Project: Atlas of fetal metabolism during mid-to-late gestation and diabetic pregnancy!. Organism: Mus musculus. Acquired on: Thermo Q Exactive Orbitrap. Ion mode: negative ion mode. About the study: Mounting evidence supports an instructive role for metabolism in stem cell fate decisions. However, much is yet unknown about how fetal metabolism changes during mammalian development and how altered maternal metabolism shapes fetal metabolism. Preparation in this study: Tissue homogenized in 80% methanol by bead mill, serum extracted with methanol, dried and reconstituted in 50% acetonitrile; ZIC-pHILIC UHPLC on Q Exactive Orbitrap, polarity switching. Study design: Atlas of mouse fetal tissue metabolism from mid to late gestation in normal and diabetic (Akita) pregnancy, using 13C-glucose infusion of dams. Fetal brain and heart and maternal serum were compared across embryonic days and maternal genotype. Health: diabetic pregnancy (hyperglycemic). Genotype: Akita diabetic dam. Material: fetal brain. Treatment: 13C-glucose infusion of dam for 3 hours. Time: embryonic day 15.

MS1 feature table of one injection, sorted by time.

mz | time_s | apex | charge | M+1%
190.0158 | 518 | 1.1e6 | - | -
351.0449 | 518 | 5.8e5 | - | -
78.9572 | 522 | 2.4e6 | - | -
239.0323 | 522 | 1.4e6 | 1 | 7
179.9951 | 522 | 3.3e5 | - | -
139.9911 | 522 | 3.1e5 | - | -
281.0288 | 525 | 4.8e6 | 1 | 4
145.0121 | 525 | 1.6e6 | 1 | 15
422.0468 | 525 | 3.9e5 | - | -
140.0269 | 525 | 3.3e5 | - | -
140.0041 | 525 | 2.8e5 | - | -
140.0052 | 525 | 2.6e5 | - | -
190.0335 | 528 | 6.5e5 | 1 | 7
101.0225 | 528 | 5.4e5 | 1 | 14
303.0106 | 528 | 3.1e5 | - | -
140.0287 | 528 | 2.8e5 | - | -
193.0332 | 531 | 3.5e5 | 1 | 9
237.9867 | 537 | 1.9e6 | - | -
333.0567 | 537 | 1.7e6 | 1 | 11
217.0445 | 537 | 9.9e5 | 1 | 10
283.0220 | 537 | 8.5e5 | 1 | 8
320.0728 | 537 | 5.3e5 | - | -
284.0062 | 537 | 2.7e5 | - | -
133.0121 | 540 | 3.3e7 | - | -
315.0200 | 540 | 9.2e5 | - | -
140.9153 | 540 | 3.9e5 | - | -
335.9632 | 540 | 3.0e5 | - | -
316.0120 | 540 | 3.0e5 | - | -
399.0684 | 540 | 2.8e5 | 1 | 13
96.9677 | 544 | 1.3e7 | - | -
277.0309 | 544 | 6.4e6 | 1 | 7
264.0706 | 544 | 7.9e5 | 1 | 18
174.9448 | 544 | 7.4e5 | - | -
367.1023 | 544 | 3.9e5 | 1 | 14
238.8923 | 544 | 3.6e5 | - | -
220.8817 | 544 | 3.4e5 | - | -
362.0467 | 544 | 3.1e5 | 1 | 19
177.0020 | 544 | 2.9e5 | - | -
280.0112 | 544 | 2.7e5 | - | -
179.0540 | 547 | 2.4e7 | 1 | 6
